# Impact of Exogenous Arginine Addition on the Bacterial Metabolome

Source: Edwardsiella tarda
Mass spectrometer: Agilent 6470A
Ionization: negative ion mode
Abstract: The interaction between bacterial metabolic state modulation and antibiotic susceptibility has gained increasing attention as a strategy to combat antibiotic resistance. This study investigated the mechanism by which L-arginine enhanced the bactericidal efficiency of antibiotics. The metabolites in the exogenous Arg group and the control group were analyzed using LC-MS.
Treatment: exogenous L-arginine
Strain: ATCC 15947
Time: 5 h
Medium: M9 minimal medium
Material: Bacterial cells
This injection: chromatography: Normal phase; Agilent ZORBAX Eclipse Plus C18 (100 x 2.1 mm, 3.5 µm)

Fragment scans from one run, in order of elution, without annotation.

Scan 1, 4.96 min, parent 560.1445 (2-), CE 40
(78.9578 86)
(96.9682 11)
(111.0189 15)
(127.0496 7)
(128.0335 7)
(158.9240 37)
(176.9347 7)
(266.6826 7)
(272.9565 7)
(280.1231 7)
(303.4640 13)
(343.7691 8)
(384.9809 7)
(402.9913 11)
(412.6660 7)
(523.9259 8)
(546.9924 8)
(551.1355 8)
(560.1440 100)
(717.2999 10)
(863.2676 7)
(958.6852 9)

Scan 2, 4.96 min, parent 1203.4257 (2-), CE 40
(177.0159 2)
(186.0754 1)
(198.0396 2)
(214.0713 9)
(216.0507 2)
(221.0059 3)
(280.0433 7)
(300.0724 1)
(300.8400 1)
(449.1767 1)
(545.1590 1)
(646.2087 2)
(670.2057 1)
(688.2183 4)
(689.2239 1)
(887.2649 2)
(1109.8826 3)
(1110.3732 2)
(1194.4265 3)
(1194.9146 3)
(1195.4144 1)
(1203.4103 100)

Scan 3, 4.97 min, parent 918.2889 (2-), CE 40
(140.0105 57)
(161.0445 24)
(182.0215 25)
(221.0659 41)
(383.1191 49)
(545.1718 32)
(707.2251 21)
(727.2233 52)
(727.7237 26)
(758.2402 24)
(758.7285 16)
(767.7229 39)
(768.2241 18)
(808.2499 86)
(808.7443 47)
(817.7313 71)
(818.2296 44)
(858.7350 21)
(867.7378 100)
(868.2388 66)
(868.7386 20)
(909.2591 20)

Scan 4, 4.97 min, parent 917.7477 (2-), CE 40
(140.0106 53)
(161.0444 14)
(182.0212 21)
(218.1844 22)
(221.0659 30)
(383.1185 38)
(545.1708 22)
(668.1791 14)
(707.2283 17)
(727.2245 30)
(758.2334 15)
(767.7232 29)
(808.2479 56)
(808.7354 21)
(817.7307 65)
(818.2308 19)
(858.7377 14)
(867.7377 100)
(868.2394 47)
(908.7401 15)
(909.2568 15)
(917.7449 71)

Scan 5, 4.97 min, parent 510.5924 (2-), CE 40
(72.0078 35)
(74.8866 21)
(78.9578 97)
(96.9684 30)
(100.0027 100)
(111.0187 77)
(118.0497 76)
(144.0285 58)
(147.7270 21)
(160.0242 27)
(169.2243 23)
(177.5957 20)
(211.0019 24)
(217.4075 25)
(221.6037 81)
(241.5736 24)
(600.2672 26)
(877.1692 33)

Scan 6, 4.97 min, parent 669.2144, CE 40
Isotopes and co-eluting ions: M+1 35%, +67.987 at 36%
(128.0341 69)
(168.0267 100)
(224.8325 19)
(277.2506 12)
(292.2066 13)
(296.7479 13)
(297.0710 49)
(447.9834 13)
(540.1696 27)
(669.2140 98)

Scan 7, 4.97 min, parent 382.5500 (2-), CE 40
(53.9008 6)
(54.4785 6)
(58.0726 6)
(59.9268 5)
(78.9578 100)
(90.9273 6)
(93.4341 6)
(134.0460 29)
(158.9242 10)
(162.9777 6)
(217.4306 6)
(236.9246 6)
(303.4339 11)
(367.7438 6)
(382.5502 7)
(695.4734 11)

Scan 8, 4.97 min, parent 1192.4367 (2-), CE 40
(186.0762 2)
(198.0398 3)
(214.0713 15)
(215.0749 1)
(216.0505 4)
(218.1065 1)
(234.0607 1)
(258.0616 1)
(298.0945 1)
(298.2193 1)
(300.0718 3)
(318.0825 1)
(999.3616 1)
(1092.9083 2)
(1093.4132 1)
(1098.8914 1)
(1099.3889 1)
(1155.4396 1)
(1183.4343 3)
(1183.9290 2)
(1184.4279 1)
(1192.4192 100)

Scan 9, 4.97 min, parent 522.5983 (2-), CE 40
(78.9578 6)
(100.0027 6)
(102.0548 14)
(111.0185 3)
(118.0496 6)
(127.0501 3)
(128.0341 100)
(134.0458 4)
(136.0392 10)
(144.0291 5)
(146.0447 27)
(160.0253 3)
(195.0764 3)
(211.0000 3)
(213.0876 4)
(239.0667 6)
(247.0724 4)
(257.0770 6)
(275.0885 6)
(394.1240 4)
(505.1567 10)
(901.1752 3)

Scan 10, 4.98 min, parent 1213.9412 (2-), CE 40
(186.0761 1)
(198.0400 3)
(214.0714 20)
(215.0744 1)
(216.0505 5)
(258.0618 2)
(280.0438 1)
(300.0717 3)
(303.3457 1)
(303.4700 1)
(318.0822 1)
(1020.3766 1)
(1113.9191 2)
(1114.4039 1)
(1119.8944 1)
(1120.4042 1)
(1176.4521 1)
(1176.9231 1)
(1204.4327 3)
(1204.9320 2)
(1205.4319 1)
(1213.9429 100)

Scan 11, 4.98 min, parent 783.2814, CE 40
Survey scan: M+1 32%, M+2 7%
(78.9578 28)
(98.0238 23)
(99.0075 20)
(99.0195 18)
(113.0347 48)
(127.0500 40)
(166.0611 39)
(167.0454 30)
(184.0720 93)
(445.3460 22)
(462.1717 22)
(695.2615 30)
(765.2809 63)
(783.2857 100)

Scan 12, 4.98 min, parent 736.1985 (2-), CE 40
(113.0229 17)
(117.0176 9)
(128.0341 12)
(138.9996 13)
(181.0110 25)
(225.0378 10)
(243.0478 14)
(303.4317 8)
(383.1222 8)
(387.0915 8)
(405.1006 13)
(505.1153 8)
(545.1424 62)
(545.6456 22)
(576.1607 29)
(626.1681 100)
(626.6634 25)
(664.2070 8)
(676.1794 16)
(676.6763 8)
(695.0153 7)
(736.1963 15)

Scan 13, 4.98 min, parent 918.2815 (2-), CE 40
(140.0105 56)
(161.0443 18)
(182.0214 23)
(220.1271 17)
(221.0658 43)
(383.1192 47)
(545.1721 30)
(707.2230 19)
(727.2233 43)
(727.7225 15)
(758.2402 22)
(767.7214 28)
(768.2245 23)
(808.2496 62)
(808.7441 35)
(817.7310 84)
(818.2322 48)
(858.7352 21)
(867.7380 100)
(868.2401 76)
(868.7386 23)
(909.2540 20)

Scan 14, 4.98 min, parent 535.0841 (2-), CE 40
(78.9578 100)
(88.9585 6)
(89.5777 5)
(99.0075 6)
(128.0343 12)
(134.0462 17)
(143.0454 7)
(158.9246 14)
(185.8508 6)
(276.6585 7)
(408.0163 8)
(535.0848 27)
(681.4729 8)
(695.7992 9)

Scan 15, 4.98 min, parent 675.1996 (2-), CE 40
(99.0075 86)
(101.0231 23)
(113.0231 25)
(119.0339 11)
(161.0441 15)
(179.0557 11)
(221.0664 31)
(383.1194 42)
(454.1299 15)
(463.1375 24)
(463.6408 12)
(484.1416 41)
(515.1611 33)
(515.6664 12)
(535.1599 14)
(544.1636 10)
(545.1724 28)
(565.1691 100)
(565.6724 35)
(615.1812 13)
(675.1901 28)
(707.2258 22)

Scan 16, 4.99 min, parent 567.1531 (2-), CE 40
(78.9578 63)
(88.0391 4)
(96.9683 9)
(111.0186 8)
(128.0340 14)
(136.0400 3)
(150.0158 5)
(158.9243 24)
(176.9345 4)
(217.6028 24)
(272.9568 6)
(301.0419 10)
(305.0180 2)
(323.0276 7)
(384.9847 4)
(385.1739 3)
(402.9965 15)
(420.0776 5)
(438.0899 5)
(546.2444 6)
(567.1467 100)
(731.3121 7)

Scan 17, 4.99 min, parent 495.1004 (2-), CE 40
(70.6131 14)
(78.9578 100)
(84.7799 12)
(107.2010 11)
(110.2594 10)
(119.4524 14)
(134.0458 29)
(143.0442 15)
(207.0440 12)
(217.7782 12)
(221.0578 50)
(238.9371 12)
(284.4164 12)
(346.0519 14)
(395.2053 14)
(495.1018 41)
(643.4614 16)
(718.1153 25)
(911.4265 14)

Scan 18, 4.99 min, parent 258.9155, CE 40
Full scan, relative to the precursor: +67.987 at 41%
(102.9475 100)
(121.0294 20)
(146.9373 83)
(190.9275 43)
(195.0070 24)

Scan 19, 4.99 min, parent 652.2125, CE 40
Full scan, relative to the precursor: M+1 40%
(78.9578 15)
(82.0278 8)
(102.0555 8)
(128.0341 100)
(146.0451 17)
(220.8887 30)
(220.9146 16)
(473.4833 9)
(652.2149 35)

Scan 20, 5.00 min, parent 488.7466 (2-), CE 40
(69.9482 20)
(78.9578 48)
(87.5223 19)
(88.0395 22)
(111.0187 21)
(128.5221 18)
(168.0294 49)
(224.3474 24)
(224.3703 43)
(262.9162 23)
(332.8760 21)
(416.7634 24)
(464.7389 100)
(473.7437 44)
(488.7467 45)
(914.8647 22)

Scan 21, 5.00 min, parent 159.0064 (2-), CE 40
(57.0333 4)
(59.0127 4)
(67.1240 2)
(68.9944 13)
(70.9978 6)
(75.0039 4)
(84.4186 2)
(86.9926 12)
(92.9947 6)
(95.0104 4)
(97.0648 12)
(101.0235 3)
(102.9875 32)
(114.9875 9)
(115.0760 2)
(130.9824 100)
(131.9838 5)
(159.0067 2)
(194.9079 2)
(303.4567 3)

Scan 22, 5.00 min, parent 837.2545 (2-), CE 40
(131.0341 11)
(143.0334 10)
(161.0441 23)
(221.0667 36)
(303.4596 13)
(383.1183 43)
(544.1717 11)
(545.1714 34)
(565.1700 13)
(596.1876 13)
(616.1879 16)
(646.1975 56)
(646.6989 20)
(677.2124 42)
(697.2119 16)
(706.2217 12)
(707.2265 17)
(727.2212 100)
(727.7264 27)
(777.2339 10)
(828.7401 10)
(837.2448 39)

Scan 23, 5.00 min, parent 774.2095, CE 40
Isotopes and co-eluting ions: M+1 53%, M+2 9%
(128.0336 22)
(167.1264 24)
(196.1877 23)
(354.9731 21)
(433.1248 52)
(624.5856 22)
(774.2107 100)

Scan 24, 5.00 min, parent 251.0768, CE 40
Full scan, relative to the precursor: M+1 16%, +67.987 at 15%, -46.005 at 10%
(113.0239 12)
(153.1967 14)
(219.0012 100)
(222.8374 13)

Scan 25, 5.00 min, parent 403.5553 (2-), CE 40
(56.8989 9)
(64.8826 11)
(72.2831 11)
(75.7639 10)
(78.9578 100)
(134.0464 40)
(135.4575 10)
(139.9941 9)
(152.9951 11)
(158.9244 15)
(221.5929 47)
(267.2329 86)
(339.0848 10)
(356.4627 10)
(629.5278 12)

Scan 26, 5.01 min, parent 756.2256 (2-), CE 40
(113.0230 21)
(161.0445 16)
(179.0553 12)
(217.9158 48)
(221.0661 24)
(383.1199 41)
(463.1386 12)
(515.1602 11)
(544.1605 22)
(545.1729 22)
(565.1698 39)
(565.6740 17)
(596.1881 28)
(596.6918 13)
(616.1840 10)
(646.1955 100)
(646.7009 31)
(696.2057 12)
(707.2279 14)
(747.2253 9)
(756.2197 51)
(869.2812 19)

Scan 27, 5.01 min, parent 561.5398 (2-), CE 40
(78.9578 100)
(83.6937 9)
(96.9682 12)
(104.9281 8)
(128.0339 22)
(221.5466 17)
(221.5723 26)
(226.0815 9)
(244.2751 8)
(561.5438 16)
(727.0623 10)
(818.2010 10)
(959.9845 10)

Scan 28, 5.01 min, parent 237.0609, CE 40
(65.0102 37)
(103.9189 52)
(104.9943 47)
(132.9896 100)
(152.9963 78)
(164.9263 35)
(172.0591 36)
(216.0941 36)

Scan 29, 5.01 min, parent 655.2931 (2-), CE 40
(97.7193 20)
(101.9514 19)
(113.0344 39)
(128.0339 54)
(186.2531 22)
(303.4276 33)
(303.4598 27)
(369.2315 24)
(545.2293 44)
(646.2894 82)
(655.2928 100)

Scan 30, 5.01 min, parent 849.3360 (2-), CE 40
(128.0340 40)
(128.0703 5)
(145.0962 3)
(189.0876 16)
(202.0722 4)
(224.8338 6)
(256.1298 3)
(300.1213 6)
(499.7910 3)
(831.3295 5)
(849.3393 100)

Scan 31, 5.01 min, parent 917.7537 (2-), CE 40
(134.0866 9)
(140.0103 39)
(151.6121 8)
(182.0214 13)
(208.1013 8)
(221.0661 13)
(233.7357 9)
(242.0441 10)
(303.4494 16)
(383.1190 28)
(727.2258 13)
(767.7292 33)
(768.2264 14)
(808.2499 26)
(808.7334 20)
(817.7304 64)
(818.2282 28)
(858.7322 21)
(867.7418 100)
(868.2375 31)
(908.7291 15)
(917.7482 43)

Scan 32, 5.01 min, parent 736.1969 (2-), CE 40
(114.9347 16)
(116.9522 19)
(128.0340 19)
(132.0991 17)
(139.0009 19)
(243.0479 20)
(260.1755 17)
(260.8640 19)
(273.2567 22)
(303.4621 21)
(503.7933 22)
(545.1451 60)
(576.1685 23)
(626.1682 100)
(626.6721 51)
(694.6368 23)
(827.1897 23)

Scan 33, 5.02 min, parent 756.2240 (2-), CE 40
(113.0233 39)
(117.0182 12)
(125.0235 12)
(131.0338 13)
(161.0450 21)
(179.0559 12)
(217.8951 86)
(221.0664 36)
(383.1201 44)
(484.1460 12)
(544.1663 16)
(544.6727 17)
(545.1757 32)
(565.1707 56)
(565.6695 13)
(596.1829 40)
(646.1930 100)
(646.6992 31)
(696.2120 18)
(707.2289 21)
(747.2231 15)
(756.2242 82)

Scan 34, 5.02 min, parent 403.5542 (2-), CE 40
(58.6414 10)
(62.9452 11)
(78.9578 100)
(102.2589 11)
(112.0078 10)
(134.0461 29)
(140.1260 11)
(152.9930 11)
(158.9242 19)
(267.2328 64)
(303.4601 18)
(403.5515 21)
(645.6846 12)
(694.5112 16)
(709.0427 13)

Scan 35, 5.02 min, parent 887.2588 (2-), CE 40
(143.0338 13)
(161.0445 26)
(179.0558 12)
(221.0662 41)
(303.4344 19)
(383.1185 59)
(545.1746 25)
(646.1959 57)
(646.6975 19)
(677.2171 20)
(697.2190 18)
(697.7216 18)
(698.2512 19)
(707.2314 21)
(727.2251 87)
(727.7281 39)
(777.2346 22)
(828.2481 36)
(837.2567 100)
(837.4230 15)
(837.7536 53)
(869.2757 17)

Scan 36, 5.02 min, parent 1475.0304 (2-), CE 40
(214.0712 40)
(216.0500 19)
(224.8262 5)
(258.0620 5)
(275.0884 6)
(300.0732 8)
(318.0833 7)
(505.1594 11)
(523.1671 100)
(524.1713 20)
(1213.4451 38)
(1213.9440 42)
(1214.4344 23)
(1214.9451 7)
(1466.5360 19)
(1467.0450 10)
(1467.5453 7)
(1476.5387 50)
(1477.0303 13)
(2427.8989 21)
(2428.8389 23)
(2429.7971 8)

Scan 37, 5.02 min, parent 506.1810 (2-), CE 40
(70.4727 11)
(78.9581 16)
(93.3973 11)
(96.0077 14)
(105.2856 10)
(112.3084 11)
(114.1211 13)
(136.2052 10)
(153.0782 12)
(194.7626 10)
(217.5990 48)
(217.6253 100)
(267.1261 13)
(303.4473 13)
(303.6438 10)
(358.1045 25)
(497.1762 23)
(547.9503 11)
(609.5404 11)

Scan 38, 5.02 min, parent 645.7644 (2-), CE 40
(101.0230 10)
(108.7961 8)
(128.0338 60)
(128.9110 8)
(189.0872 23)
(217.5089 10)
(217.5647 19)
(217.5995 64)
(217.6322 19)
(303.4357 16)
(303.4673 13)
(568.6950 9)
(636.7563 10)
(645.7662 100)

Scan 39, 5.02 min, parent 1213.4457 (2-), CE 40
(186.0763 7)
(198.0398 15)
(214.0714 100)
(215.0742 8)
(216.0505 28)
(256.0814 4)
(258.0616 9)
(300.0718 18)
(303.3450 6)
(303.4707 5)
(318.0828 7)
(1020.3723 4)
(1113.9163 11)
(1114.4136 10)
(1114.9121 4)
(1119.8979 5)
(1120.3951 5)
(1176.4469 5)
(1176.9325 4)
(1204.4376 13)
(1204.9276 11)
(1205.4241 5)

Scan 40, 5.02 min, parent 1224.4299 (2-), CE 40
(177.0157 18)
(186.0762 14)
(198.0399 16)
(214.0713 100)
(216.0506 24)
(221.0058 25)
(258.0619 9)
(280.0434 81)
(300.0718 17)
(449.1773 15)
(545.1593 12)
(670.2078 14)
(688.2180 56)
(689.2201 14)
(887.2671 24)
(1080.3644 11)
(1130.8921 28)
(1131.3860 23)
(1131.8798 12)
(1215.4308 24)
(1215.9249 25)
(1216.4220 11)

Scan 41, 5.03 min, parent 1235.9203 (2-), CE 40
(177.0160 2)
(186.0760 1)
(214.0713 5)
(221.0059 3)
(280.0435 14)
(300.0718 1)
(543.0846 4)
(561.0931 2)
(670.2089 2)
(688.2184 4)
(887.2681 2)
(1061.3438 2)
(1061.8519 1)
(1091.3535 3)
(1091.8512 2)
(1141.8843 4)
(1142.3765 3)
(1142.8701 2)
(1225.4199 2)
(1225.9197 2)
(1226.4160 2)
(1235.9242 100)

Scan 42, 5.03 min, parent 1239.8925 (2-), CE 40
(171.9691 4)
(184.9528 3)
(213.9800 5)
(214.0712 8)
(225.9801 5)
(267.9909 2)
(282.0066 2)
(299.9810 5)
(461.0918 3)
(503.0957 4)
(531.0909 3)
(658.1567 2)
(660.1349 3)
(720.1556 7)
(875.2141 3)
(1146.3583 4)
(1146.8466 4)
(1147.3463 2)
(1230.8861 3)
(1231.3884 5)
(1231.8848 3)
(1239.8977 100)

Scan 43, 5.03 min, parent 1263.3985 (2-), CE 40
(186.0763 2)
(198.0405 2)
(208.9771 4)
(214.0711 13)
(216.0509 4)
(218.1596 8)
(300.0725 2)
(473.0872 2)
(653.1503 2)
(655.1364 2)
(715.1583 2)
(1072.3529 2)
(1214.4395 13)
(1214.9186 5)
(1240.4009 5)
(1240.8925 4)
(1241.3951 4)
(1245.3875 2)
(1245.8947 2)
(1254.3971 3)
(1254.9023 2)
(1263.4034 100)

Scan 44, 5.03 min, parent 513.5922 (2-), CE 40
(78.9577 32)
(84.6675 7)
(85.4324 6)
(96.9686 8)
(111.0188 42)
(134.0460 100)
(174.0406 10)
(211.0009 14)
(217.0472 14)
(217.0828 32)
(249.3588 7)
(261.0736 22)
(296.7116 6)
(303.4263 11)
(303.4636 14)
(417.5309 7)
(513.5953 14)
(589.9786 7)
(609.2517 7)
(696.2087 10)
(699.5175 8)
(904.1949 7)

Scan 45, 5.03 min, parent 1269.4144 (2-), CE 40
(186.0764 44)
(214.0702 18)
(219.2017 15)
(219.2284 12)
(280.0436 90)
(543.0807 20)
(688.2144 12)
(887.2651 30)
(909.2452 19)
(1072.3339 100)
(1072.8346 85)
(1073.3315 31)
(1213.4420 49)
(1213.9316 40)
(1214.4199 17)
(1235.4265 45)
(1235.9209 15)
(1236.4121 20)
(1251.3882 28)
(1251.8811 20)
(2306.7502 13)
(2307.7517 20)

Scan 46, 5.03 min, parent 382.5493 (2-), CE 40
(70.6358 8)
(78.9578 100)
(82.2212 7)
(134.0462 37)
(158.9234 12)
(163.9795 9)
(190.6156 8)
(219.1682 10)
(219.2069 14)
(224.8359 13)
(315.0240 9)
(370.1617 10)
(382.5504 16)

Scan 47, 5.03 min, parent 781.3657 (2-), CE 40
(122.6505 8)
(124.0396 10)
(170.0917 8)
(209.0919 18)
(214.7507 8)
(251.1503 15)
(303.4583 15)
(529.5559 8)
(534.7104 8)
(695.6215 15)
(746.3262 11)
(759.3564 15)
(771.8927 10)
(772.3696 32)
(772.8753 10)
(781.3705 100)

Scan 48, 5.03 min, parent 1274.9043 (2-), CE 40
(182.9625 5)
(198.0409 5)
(208.9797 4)
(214.0714 18)
(217.8875 42)
(229.2996 4)
(280.0439 8)
(482.3531 3)
(870.4106 4)
(927.7778 4)
(1103.2826 5)
(1181.3385 5)
(1213.9608 4)
(1225.4376 10)
(1225.9366 5)
(1251.3955 11)
(1251.8903 9)
(1252.3895 6)
(1256.8984 7)
(1265.3925 9)
(1265.9020 5)
(1274.9039 100)

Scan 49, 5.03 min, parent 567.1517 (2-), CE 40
(78.9578 73)
(86.4914 4)
(96.9684 10)
(111.0187 10)
(128.0339 5)
(133.4362 4)
(158.9238 24)
(210.4416 4)
(234.7498 4)
(272.9565 10)
(303.4350 6)
(363.4668 5)
(380.0890 5)
(385.1743 8)
(402.9958 12)
(546.2396 7)
(567.1508 100)
(662.6885 4)
(695.8580 7)
(731.3101 5)
(877.2512 5)
(954.1092 5)

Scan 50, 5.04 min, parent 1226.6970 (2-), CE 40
(177.0154 17)
(186.0763 14)
(198.0403 18)
(214.0712 100)
(215.0746 26)
(216.0493 25)
(221.0058 22)
(280.0434 81)
(281.0468 22)
(300.0730 15)
(306.5921 12)
(449.1761 13)
(688.2170 36)
(689.2217 27)
(690.2241 21)
(888.2693 12)
(1081.8772 12)
(1132.3921 44)
(1132.8842 30)
(1213.9423 14)
(1216.9380 25)
(1217.4261 37)

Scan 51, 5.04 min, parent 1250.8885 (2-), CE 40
(213.9801 4)
(214.0718 7)
(216.0502 4)
(225.9798 5)
(280.0442 5)
(299.9808 3)
(311.9801 4)
(341.0439 3)
(503.0977 3)
(531.0902 3)
(660.1304 3)
(720.1539 8)
(1077.3060 9)
(1077.8151 5)
(1098.3270 3)
(1157.3551 7)
(1157.8549 7)
(1158.3323 6)
(1214.4216 3)
(1232.9155 6)
(1233.4196 5)
(1250.8856 100)

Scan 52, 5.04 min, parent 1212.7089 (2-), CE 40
(186.0761 8)
(198.0399 16)
(214.0713 100)
(216.0504 27)
(258.0613 9)
(300.0716 18)
(303.3469 9)
(318.0818 6)
(1020.3694 5)
(1113.9163 16)
(1119.8961 9)
(1176.4403 7)
(1204.4366 18)
(1204.9238 6)
(1214.4584 6)

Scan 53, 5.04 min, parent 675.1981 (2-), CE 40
(99.0070 100)
(101.0231 48)
(113.0228 43)
(140.7590 36)
(187.4375 32)
(303.4470 54)
(383.1198 50)
(463.1402 37)
(515.1606 54)
(545.1780 40)
(548.0645 36)
(565.1706 95)
(565.6816 49)
(934.8706 35)
(1022.4479 42)
(1319.7507 37)

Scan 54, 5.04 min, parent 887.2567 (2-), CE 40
(131.0334 20)
(221.0660 34)
(303.4619 31)
(383.1183 55)
(545.1727 59)
(646.1970 60)
(707.2295 31)
(727.2192 84)
(727.7282 28)
(837.2592 100)
(837.7629 73)
(887.2686 82)
(1096.4595 23)
(1352.5262 22)
(1376.9772 25)

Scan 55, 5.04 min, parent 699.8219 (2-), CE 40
(113.0343 15)
(128.0342 21)
(130.0611 8)
(135.7170 7)
(217.9874 100)
(222.1257 9)
(283.1739 8)
(303.4491 11)
(413.2645 11)
(503.2374 10)
(690.8085 12)
(699.8204 48)
(811.3938 9)
(877.6286 9)
(1224.5463 10)
(1296.1471 9)

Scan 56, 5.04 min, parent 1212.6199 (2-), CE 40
(186.0762 8)
(198.0400 16)
(214.0715 100)
(216.0505 27)
(258.0615 9)
(300.0718 19)
(303.3468 9)
(318.0822 6)
(1020.3698 5)
(1113.9160 16)
(1119.8975 8)
(1176.4415 7)
(1204.4369 16)
(1214.2511 6)

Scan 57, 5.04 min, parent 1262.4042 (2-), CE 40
(214.0712 33)
(216.0512 16)
(218.0687 60)
(300.0727 8)
(606.2125 10)
(1069.3270 17)
(1069.8319 48)
(1070.3328 15)
(1087.8038 15)
(1088.3058 18)
(1168.3438 10)
(1213.4413 100)
(1213.9288 82)
(1214.4242 28)
(1239.3817 10)
(1239.9010 18)
(1240.3822 13)
(1243.9120 24)
(1244.4143 12)
(1244.9039 9)
(1262.3861 79)
(1263.9094 24)

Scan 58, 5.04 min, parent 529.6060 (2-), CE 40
(78.9579 67)
(96.9684 19)
(100.0028 100)
(100.0390 6)
(111.0188 40)
(133.0384 4)
(134.0462 12)
(144.0293 82)
(148.0618 54)
(174.9791 3)
(192.9895 3)
(211.0006 25)
(303.4552 5)
(324.0502 4)
(328.0463 4)
(342.0618 4)
(346.0553 12)
(457.0868 3)
(609.1592 8)
(695.9031 3)
(915.1839 40)
(916.1925 8)

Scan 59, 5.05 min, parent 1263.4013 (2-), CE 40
(186.0757 3)
(198.0405 2)
(208.9778 4)
(214.0718 13)
(216.0503 5)
(217.7915 11)
(300.0723 2)
(572.0958 2)
(581.1331 3)
(653.1539 2)
(1213.4261 3)
(1214.4443 15)
(1214.9308 8)
(1215.4340 3)
(1236.3940 2)
(1240.4048 7)
(1240.8901 5)
(1241.4042 4)
(1245.3772 4)
(1254.4030 2)
(1254.8943 2)
(1263.4010 100)

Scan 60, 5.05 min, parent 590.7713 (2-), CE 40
(83.8111 10)
(88.0395 42)
(113.0345 81)
(127.0504 24)
(201.0992 40)
(264.1093 18)
(303.4444 25)
(458.7030 14)
(480.7096 54)
(481.2198 12)
(535.1100 12)
(559.7557 25)
(560.2552 20)
(570.0480 13)
(572.7621 17)
(577.9666 12)
(581.7640 78)
(582.2693 25)
(590.7723 100)
(605.3193 22)
(650.1228 11)
(694.9033 14)

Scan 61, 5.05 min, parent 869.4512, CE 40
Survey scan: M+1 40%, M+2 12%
(73.0396 15)
(127.0503 24)
(153.0662 29)
(153.8814 13)
(217.9690 100)
(217.9963 61)
(224.1038 18)
(242.1143 15)
(356.7530 13)
(632.7736 14)
(749.7897 14)
(825.4203 67)
(869.4556 41)

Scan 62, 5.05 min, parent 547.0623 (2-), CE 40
(78.9579 100)
(88.7524 7)
(128.0342 14)
(303.4402 20)
(547.0582 40)
(631.3386 7)
(695.8879 11)
(828.1023 9)
(1015.1656 10)

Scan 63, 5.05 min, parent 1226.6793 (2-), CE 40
(177.0159 20)
(186.0763 15)
(198.0406 16)
(214.0713 100)
(215.0745 24)
(216.0488 22)
(217.9455 19)
(221.0063 19)
(280.0436 72)
(281.0476 19)
(300.0733 14)
(306.5920 11)
(449.1775 12)
(688.2197 27)
(689.2209 29)
(690.2229 15)
(888.2717 10)
(1081.8722 13)
(1132.3949 32)
(1132.8888 27)
(1216.9326 28)
(1217.4309 28)
